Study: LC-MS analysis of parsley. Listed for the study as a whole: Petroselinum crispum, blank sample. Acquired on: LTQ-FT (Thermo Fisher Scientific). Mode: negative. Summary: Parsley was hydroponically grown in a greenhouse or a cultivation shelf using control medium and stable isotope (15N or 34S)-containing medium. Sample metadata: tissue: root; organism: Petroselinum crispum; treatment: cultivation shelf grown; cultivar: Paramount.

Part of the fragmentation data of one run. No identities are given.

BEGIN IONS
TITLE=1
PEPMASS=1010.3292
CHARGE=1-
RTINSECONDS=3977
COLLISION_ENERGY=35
358.192 2
359.294 2
394.995 2
500.030 1
518.117 2
527.360 1
530.264 1
533.222 1
537.404 1
605.231 7
639.279 8
649.268 1
672.422 2
684.251 4
698.363 2
716.280 6
717.383 2
732.195 3
734.407 16
750.247 18
768.223 100
798.328 2
827.263 1
872.197 1
881.363 5
914.446 4
966.410 6
991.631 3
992.291 6
END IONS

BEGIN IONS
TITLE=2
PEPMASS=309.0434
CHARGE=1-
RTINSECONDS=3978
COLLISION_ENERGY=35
229.074 100
END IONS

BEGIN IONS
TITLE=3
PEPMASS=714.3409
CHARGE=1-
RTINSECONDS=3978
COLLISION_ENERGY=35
241.173 2
254.094 43
269.950 4
272.163 90
287.944 11
299.137 3
306.145 100
370.821 3
384.211 2
399.289 9
441.331 82
460.517 2
468.269 9
488.869 4
518.333 2
532.227 4
536.449 5
540.101 3
553.731 13
578.198 2
585.359 17
610.052 2
618.019 4
630.218 2
639.302 5
643.394 3
654.505 3
668.075 2
668.888 2
670.450 10
676.131 2
677.853 2
693.432 4
696.139 48
697.776 7
698.934 4
END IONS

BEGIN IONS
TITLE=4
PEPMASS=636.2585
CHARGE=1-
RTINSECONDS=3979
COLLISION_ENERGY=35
307.311 1
315.236 1
451.498 1
460.918 1
465.395 7
482.888 1
483.509 2
509.381 2
527.248 5
560.385 11
561.336 29
586.634 3
587.491 8
591.231 2
592.528 3
593.363 3
604.228 34
605.308 100
618.963 6
619.729 1
END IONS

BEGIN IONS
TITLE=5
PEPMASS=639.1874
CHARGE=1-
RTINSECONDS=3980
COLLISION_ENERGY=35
228.886 5
331.112 7
339.090 10
341.249 100
353.273 10
365.289 4
367.072 70
402.847 4
431.353 6
445.314 16
446.274 6
457.149 10
459.477 14
461.283 85
465.492 5
466.375 13
473.118 11
475.168 12
487.141 22
501.287 10
505.420 23
519.193 6
528.184 5
529.259 5
562.362 36
563.513 13
588.327 9
589.336 15
593.618 7
595.428 21
604.036 5
605.639 26
606.292 99
607.381 27
620.352 5
621.092 11
END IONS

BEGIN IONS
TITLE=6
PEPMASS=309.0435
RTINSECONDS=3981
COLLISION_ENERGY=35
229.076 100
END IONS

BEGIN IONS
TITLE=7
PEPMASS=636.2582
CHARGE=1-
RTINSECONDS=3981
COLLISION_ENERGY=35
329.329 2
401.344 1
465.354 7
483.321 4
509.132 2
527.087 6
527.727 1
559.645 2
560.418 7
561.404 28
571.459 1
587.334 8
593.279 3
604.319 26
605.367 100
618.683 2
619.462 3
END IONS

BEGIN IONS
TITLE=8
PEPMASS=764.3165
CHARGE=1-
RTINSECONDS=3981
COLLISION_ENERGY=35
242.280 4
272.210 3
321.389 1
341.003 1
359.249 2
375.412 2
408.355 2
413.288 1
417.217 1
426.444 1
452.350 4
470.296 11
486.253 5
488.221 3
489.416 2
504.267 21
506.203 1
522.230 100
555.999 1
569.722 1
574.166 1
622.055 1
643.896 1
659.847 3
704.584 2
717.744 3
718.570 2
720.437 21
728.119 5
732.569 1
733.977 2
746.368 8
END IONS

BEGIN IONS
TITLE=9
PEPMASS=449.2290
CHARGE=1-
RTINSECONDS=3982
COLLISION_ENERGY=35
134.079 23
135.078 6
160.078 52
161.043 27
163.214 8
164.997 7
184.119 6
201.078 9
202.132 21
228.838 12
245.128 82
246.229 100
247.265 12
252.989 6
254.239 12
261.249 6
262.021 6
272.208 7
273.270 9
278.308 12
288.133 6
291.305 11
322.233 35
330.242 5
332.352 10
344.031 6
356.200 18
372.376 35
388.313 14
404.250 14
405.447 10
407.117 5
414.376 9
417.241 6
431.920 9
432.665 10
END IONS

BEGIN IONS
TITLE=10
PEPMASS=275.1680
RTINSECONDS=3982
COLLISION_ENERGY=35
203.081 1
257.281 100
259.213 2
END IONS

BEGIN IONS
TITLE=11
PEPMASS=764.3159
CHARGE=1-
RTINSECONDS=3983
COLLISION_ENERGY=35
241.931 3
249.015 1
272.085 7
282.152 2
290.323 1
311.036 2
375.250 1
378.248 3
393.183 2
440.192 1
443.219 2
448.459 2
452.375 6
470.192 11
474.235 4
486.195 2
488.380 4
504.154 36
522.303 100
570.626 2
600.573 1
644.940 2
668.381 2
686.447 1
690.699 1
702.613 5
704.542 3
716.296 1
718.134 2
720.288 13
728.274 3
729.023 3
730.388 2
732.923 4
745.052 1
746.505 8
END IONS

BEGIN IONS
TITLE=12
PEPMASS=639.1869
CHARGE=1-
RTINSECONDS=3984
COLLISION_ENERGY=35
307.073 4
308.248 2
321.296 3
326.084 8
341.245 47
367.226 29
391.275 2
413.278 4
431.367 3
445.313 11
457.164 5
461.342 36
465.555 2
466.431 8
473.269 4
475.213 5
487.274 6
501.301 3
505.287 23
519.232 9
526.578 2
531.308 3
560.340 2
562.424 24
563.331 13
577.273 2
588.167 9
589.380 7
593.997 6
595.101 3
605.494 7
606.237 100
607.366 37
620.365 5
621.413 4
624.173 5
END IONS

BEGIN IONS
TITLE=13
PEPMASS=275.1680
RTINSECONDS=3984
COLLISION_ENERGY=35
203.177 1
257.165 100
259.238 2
END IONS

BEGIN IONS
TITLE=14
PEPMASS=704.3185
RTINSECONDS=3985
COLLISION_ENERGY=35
196.971 2
215.190 10
282.333 1
308.311 2
314.101 1
326.250 13
344.215 100
359.366 15
373.946 2
378.068 3
451.083 1
481.896 1
504.181 2
575.461 2
602.946 2
607.219 3
614.247 1
616.550 4
617.358 18
618.496 27
620.220 2
641.311 13
657.405 3
658.455 13
659.331 9
660.466 31
672.255 2
673.343 1
680.751 2
684.161 2
685.699 13
686.445 14
694.968 2
END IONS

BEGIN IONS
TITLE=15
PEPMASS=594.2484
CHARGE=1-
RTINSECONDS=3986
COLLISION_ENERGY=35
178.915 7
210.031 7
211.004 4
254.191 27
255.089 6
271.127 5
272.178 100
273.133 23
288.219 2
289.089 2
306.246 3
307.139 2
321.245 51
322.291 42
334.252 4
351.241 3
401.397 3
433.211 3
444.404 2
465.139 13
466.376 9
471.242 5
497.190 2
499.339 5
507.197 2
510.242 3
531.034 4
532.510 2
544.430 8
548.529 2
549.484 5
550.545 4
551.276 2
576.141 24
577.177 32
580.089 2
END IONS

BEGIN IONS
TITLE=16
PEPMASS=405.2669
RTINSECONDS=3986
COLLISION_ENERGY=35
162.131 3
203.110 1
221.079 55
231.202 2
272.208 8
275.264 2
284.196 4
291.331 1
318.383 2
334.142 1
341.387 29
343.288 41
359.276 100
360.854 7
363.799 2
369.381 2
373.287 4
387.275 49
389.013 4
END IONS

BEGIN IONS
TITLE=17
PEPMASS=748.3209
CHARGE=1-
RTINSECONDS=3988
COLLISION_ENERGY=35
238.089 10
255.251 3
256.128 21
263.180 3
307.184 2
325.002 7
325.914 3
359.195 2
361.238 4
392.116 3
410.332 3
436.292 10
442.285 2
444.444 4
454.286 28
460.368 3
465.304 4
470.229 21
472.324 5
488.321 81
506.280 100
608.689 6
619.284 4
632.486 4
652.190 3
658.436 4
668.243 2
670.180 4
701.685 6
703.891 4
704.558 29
706.871 3
712.246 2
714.649 4
730.312 13
733.604 5
END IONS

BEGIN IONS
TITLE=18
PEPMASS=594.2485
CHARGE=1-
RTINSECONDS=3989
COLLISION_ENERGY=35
178.947 7
182.139 4
210.182 10
254.152 37
255.235 14
262.927 3
270.991 3
272.116 100
273.153 34
288.860 10
301.246 6
306.237 5
309.237 4
321.225 59
322.175 65
342.873 3
376.324 4
387.383 4
392.342 5
421.481 4
463.013 3
465.344 6
466.386 16
469.356 6
489.247 7
499.684 9
519.418 7
527.044 10
531.133 10
542.480 4
549.362 13
551.118 19
560.411 3
576.301 29
577.360 82
580.385 3
END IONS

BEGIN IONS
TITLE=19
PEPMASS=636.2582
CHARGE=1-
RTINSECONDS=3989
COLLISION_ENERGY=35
306.221 2
306.971 2
376.005 1
427.259 1
440.471 1
455.455 1
456.804 2
465.371 9
466.413 3
482.986 3
526.408 3
527.894 3
535.074 1
542.450 2
553.368 1
561.402 6
562.288 33
574.388 1
587.516 2
588.342 8
592.423 1
594.357 7
604.252 4
605.480 32
606.380 100
607.664 3
614.493 2
619.434 2
620.486 3
624.337 2
END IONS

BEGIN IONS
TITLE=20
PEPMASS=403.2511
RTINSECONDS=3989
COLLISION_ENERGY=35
153.081 2
159.100 3
217.218 2
229.211 4
231.073 2
232.259 3
233.049 2
242.950 5
246.955 2
254.882 3
275.212 5
291.166 4
303.329 5
305.288 3
307.196 2
312.104 7
313.248 2
315.112 3
317.040 3
323.302 2
328.367 5
334.117 3
339.346 54
355.257 3
357.138 100
357.961 3
359.294 79
365.070 7
367.181 14
368.407 3
371.316 2
375.924 4
385.334 35
387.131 2
388.112 9
397.024 2
END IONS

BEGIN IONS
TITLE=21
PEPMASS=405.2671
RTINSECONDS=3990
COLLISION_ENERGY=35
150.091 2
211.093 1
221.150 38
239.089 2
241.026 5
264.287 2
284.212 2
291.171 1
305.296 1
309.199 1
318.816 1
321.681 2
331.263 4
341.276 22
344.211 3
344.908 1
359.281 100
361.263 12
369.122 4
373.111 2
387.279 54
END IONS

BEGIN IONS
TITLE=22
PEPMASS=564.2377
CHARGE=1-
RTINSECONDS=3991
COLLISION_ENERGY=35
210.148 7
239.219 3
254.240 16
269.068 51
270.261 57
272.053 18
280.104 7
304.074 25
306.241 39
322.077 4
367.369 3
391.404 4
394.350 4
399.346 8
406.262 3
411.155 7
424.477 5
431.372 7
432.228 35
442.398 24
461.413 4
467.888 5
468.536 20
469.783 3
473.127 6
486.234 100
492.355 6
501.527 5
502.343 17
508.962 4
512.227 8
518.298 11
520.355 62
528.544 5
530.539 7
546.151 13
END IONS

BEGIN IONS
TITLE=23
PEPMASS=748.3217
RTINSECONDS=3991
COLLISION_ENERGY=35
238.013 2
255.185 5
256.173 19
281.287 5
307.165 1
322.187 2
325.215 7
342.274 3
369.280 2
374.326 2
380.286 2
410.125 2
421.429 2
436.242 12
454.427 16
470.239 12
472.399 6
488.174 50
506.336 100
546.169 2
608.339 4
616.173 1
618.560 1
627.331 2
629.239 1
663.412 3
670.456 1
680.084 1
686.368 3
693.907 2
702.129 7
704.480 17
712.350 3
728.298 2
730.215 17
733.714 1
END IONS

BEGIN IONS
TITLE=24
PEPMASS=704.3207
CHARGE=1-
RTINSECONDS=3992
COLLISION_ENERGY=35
215.179 4
263.077 4
282.072 3
326.158 15
327.331 9
341.166 3
344.165 100
345.103 19
359.300 19
360.247 12
374.158 3
378.299 11
413.335 4
462.517 2
502.975 3
505.905 9
554.234 3
561.476 4
576.278 13
577.293 3
603.414 11
605.645 3
619.483 5
625.440 7
629.113 4
633.257 2
636.021 3
641.944 3
643.567 4
658.944 15
659.672 5
661.395 11
662.731 2
686.326 5
687.360 5
690.409 3
END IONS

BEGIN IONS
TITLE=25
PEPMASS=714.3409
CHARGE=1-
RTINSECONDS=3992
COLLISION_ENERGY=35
254.147 23
272.195 57
273.156 4
288.207 14
289.111 7
304.246 5
306.006 73
306.943 15
353.278 4
401.029 6
423.228 3
425.421 4
441.445 52
442.475 31
443.416 8
480.181 3
518.375 3
526.808 4
532.925 4
536.650 4
539.477 7
540.362 3
595.365 6
639.175 4
649.886 3
651.489 3
663.257 4
669.382 5
671.177 3
677.306 4
684.494 7
685.518 60
689.065 5
696.218 23
697.400 100
698.192 3
END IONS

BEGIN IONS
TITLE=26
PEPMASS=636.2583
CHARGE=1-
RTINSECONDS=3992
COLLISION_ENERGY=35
317.172 3
329.221 2
396.184 1
441.355 1
465.298 7
466.163 4
484.302 1
487.284 1
509.430 1
526.281 4
527.016 1
528.276 3
540.367 1
541.451 2
544.371 2
561.222 6
562.306 22
588.339 9
591.867 1
594.472 3
599.833 1
605.230 17
606.318 100
612.024 1
619.382 2
620.360 3
END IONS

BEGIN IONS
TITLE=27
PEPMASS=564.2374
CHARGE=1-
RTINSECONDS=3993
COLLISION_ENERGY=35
170.000 4
184.094 4
202.086 5
254.100 14
256.729 8
260.129 5
269.149 91
270.238 73
272.227 20
276.024 3
280.212 5
293.234 5
298.365 5
304.241 44
306.119 78
312.208 4
322.184 3
384.175 5
385.459 4
391.247 8
398.472 5
411.209 13
430.375 5
431.193 5
432.352 27
442.476 17
443.230 9
444.129 12
468.505 19
474.724 3
486.300 54
491.658 8
502.490 6
520.378 100
530.555 5
546.150 24
END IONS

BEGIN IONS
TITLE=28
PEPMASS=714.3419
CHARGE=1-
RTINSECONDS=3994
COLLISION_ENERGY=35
210.267 4
254.145 23
255.167 10
265.084 2
272.149 44
273.069 8
288.063 8
304.969 3
306.161 56
307.078 19
319.389 5
356.934 4
399.260 4
415.004 4
423.168 2
425.194 4
428.990 3
441.421 43
442.283 28
443.372 3
507.143 5
576.138 2
579.530 2
586.471 6
601.786 2
618.572 3
619.515 3
627.594 3
630.440 2
637.439 6
647.042 5
671.497 4
685.240 81
696.407 16
697.360 100
699.967 5
END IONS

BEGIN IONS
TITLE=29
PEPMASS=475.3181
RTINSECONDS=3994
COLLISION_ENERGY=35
175.108 11
180.901 14
193.086 14
221.926 4
242.072 9
270.941 16
297.209 20
315.170 15
337.305 7
342.149 3
343.252 5
345.054 9
364.950 10
369.268 20
374.029 23
375.253 6
381.454 10
387.325 33
388.404 5
390.819 5
395.668 17
396.453 5
398.459 10
421.251 3
425.316 11
429.375 51
431.057 100
432.266 18
438.945 22
440.371 13
441.142 22
445.231 12
453.386 10
456.985 53
457.946 43
460.522 13
END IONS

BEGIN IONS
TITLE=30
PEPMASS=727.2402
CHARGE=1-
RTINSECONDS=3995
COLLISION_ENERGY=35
269.176 6
291.205 3
306.087 10
321.704 6
339.233 6
353.204 9
355.358 11
366.097 7
369.093 4
419.314 6
489.929 4
497.037 3
501.251 51
503.166 4
505.138 6
515.355 100
519.241 10
530.955 6
533.240 13
549.488 5
551.328 14
580.149 6
582.093 5
597.464 5
607.507 3
622.330 5
639.898 4
643.538 4
653.209 9
665.371 9
679.395 4
683.496 10
696.934 14
708.250 8
709.313 94
710.195 6
END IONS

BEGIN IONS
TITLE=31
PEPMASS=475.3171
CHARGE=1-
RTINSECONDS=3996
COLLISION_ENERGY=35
187.153 43
209.063 6
303.875 10
324.112 12
325.939 42
339.104 8
340.389 8
347.395 15
353.294 5
365.191 9
369.451 57
371.077 13
379.294 38
387.029 28
387.705 19
389.298 12
391.780 16
393.137 18
395.276 35
401.119 9
403.247 4
407.174 5
420.858 5
427.289 54
429.091 100
429.970 46
430.672 14
431.509 38
432.732 3
439.202 25
445.533 38
456.764 65
457.816 52
458.744 16
460.529 15
END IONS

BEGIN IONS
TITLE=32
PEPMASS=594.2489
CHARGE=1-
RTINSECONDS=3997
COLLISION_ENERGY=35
179.143 13
209.927 10
221.789 4
254.243 84
272.197 62
288.227 4
306.201 19
314.112 5
321.290 100
331.313 5
337.017 3
349.300 4
358.408 4
421.207 5
433.423 5
434.380 9
450.247 10
465.287 19
466.330 4
489.273 4
503.418 10
518.476 12
532.608 5
533.925 8
534.525 3
538.659 4
540.470 7
544.493 23
546.333 5
548.340 4
550.393 16
552.049 4
560.296 4
562.266 10
573.295 6
576.126 51
END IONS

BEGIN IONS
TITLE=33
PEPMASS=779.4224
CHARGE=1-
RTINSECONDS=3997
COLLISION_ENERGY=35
471.352 3
499.520 4
505.252 1
537.318 2
585.488 100
587.218 1
617.052 1
629.446 73
659.367 2
684.563 1
699.479 1
703.727 1
704.434 1
760.606 1
764.919 1
END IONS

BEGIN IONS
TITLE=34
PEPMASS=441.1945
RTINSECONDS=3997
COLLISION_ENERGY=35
191.067 2
193.088 6
195.042 6
197.254 7
201.075 3
209.070 5
219.148 4
221.247 5
235.139 6
237.249 8
243.221 2
245.037 8
251.250 2
253.222 49
259.266 24
263.190 2
275.184 6
277.241 10
279.184 7
284.191 3
285.248 4
293.262 22
307.060 3
309.322 3
311.277 71
345.242 8
350.830 3
355.266 3
363.038 2
381.171 100
395.232 6
396.356 3
399.337 73
406.252 2
411.242 3
423.305 5
END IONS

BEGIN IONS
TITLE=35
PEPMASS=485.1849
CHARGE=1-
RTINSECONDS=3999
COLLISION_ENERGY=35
153.094 9
227.170 7
251.970 6
281.330 6
287.201 16
312.892 7
331.284 6
341.237 6
356.053 20
364.857 9
367.999 6
369.412 12
379.334 7
389.015 16
395.227 11
397.253 10
401.069 6
405.074 21
406.778 7
421.504 18
423.378 12
425.452 9
429.486 23
430.423 10
435.954 6
439.350 33
440.928 100
441.653 17
448.673 27
449.431 15
450.058 7
453.761 9
455.238 16
467.528 63
469.393 12
470.488 31
END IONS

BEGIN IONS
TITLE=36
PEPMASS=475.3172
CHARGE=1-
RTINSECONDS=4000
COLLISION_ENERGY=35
239.097 13
250.983 19
272.334 54
273.165 25
287.812 16
301.030 25
316.113 11
324.956 44
357.181 10
369.164 46
370.447 17
379.303 23
388.134 54
393.004 35
394.438 11
396.277 25
400.326 12
404.406 14
408.254 28
426.307 17
429.741 100
430.382 36
430.985 39
432.375 89
433.342 37
438.310 34
440.022 49
443.180 32
444.391 17
456.422 9
458.312 43
458.930 43
END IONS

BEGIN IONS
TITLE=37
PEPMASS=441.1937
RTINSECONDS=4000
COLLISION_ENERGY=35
151.067 2
162.997 2
191.133 1
195.201 2
197.122 5
209.179 3
219.221 4
221.236 1
235.297 2
245.189 2
247.261 3
253.184 35
259.295 18
265.166 2
275.316 2
277.255 4
279.170 8
285.181 7
290.939 2
293.270 16
303.179 2
308.995 2
311.208 45
312.155 2
319.350 3
323.306 2
329.302 2
342.331 3
359.842 2
379.365 4
381.221 100
395.125 10
397.151 2
399.299 40
403.294 4
423.343 3
END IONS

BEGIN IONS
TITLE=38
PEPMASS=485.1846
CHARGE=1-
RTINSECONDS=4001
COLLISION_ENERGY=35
216.112 3
217.940 4
235.217 10
253.125 4
292.214 7
303.280 7
355.664 5
357.177 6
363.769 4
367.387 5
383.243 4
384.829 4
389.152 4
395.301 3
396.290 13
397.162 8
405.412 5
414.286 5
417.395 3
422.671 4
423.712 4
427.358 14
429.388 5
439.074 22
439.840 8
441.300 100
448.171 22
449.304 29
458.099 9
463.067 6
465.194 11
466.390 23
467.362 16
468.160 4
469.542 21
470.797 8
END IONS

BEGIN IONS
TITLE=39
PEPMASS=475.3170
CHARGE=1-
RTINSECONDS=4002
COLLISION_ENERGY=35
208.889 8
216.088 5
222.032 7
255.071 5
280.265 6
294.328 7
300.235 8
323.079 5
332.804 7
369.655 6
370.391 9
376.359 6
380.005 8
382.473 7
388.352 6
391.385 24
392.048 4
393.130 20
398.368 15
413.853 10
414.490 5
416.184 4
424.321 6
430.027 91
431.192 22
432.009 63
432.710 24
433.372 7
439.793 7
441.273 28
447.427 7
453.685 6
457.955 100
459.064 50
461.025 24
462.214 13
END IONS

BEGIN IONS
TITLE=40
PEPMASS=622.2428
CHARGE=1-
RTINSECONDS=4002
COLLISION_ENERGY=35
179.182 3
191.107 3
210.000 5
245.167 3
254.186 14
272.069 29
273.054 4
288.095 19
306.157 100
307.966 6
315.187 20
332.753 5
334.711 7
341.082 3
349.179 33
367.409 3
378.266 4
384.219 4
392.247 9
411.267 5
426.367 4
444.166 9
488.007 3
493.192 7
517.248 11
537.966 4
541.252 14
550.508 5
561.360 2
565.304 4
576.203 8
577.232 4
578.538 10
583.986 3
586.635 6
604.269 65
END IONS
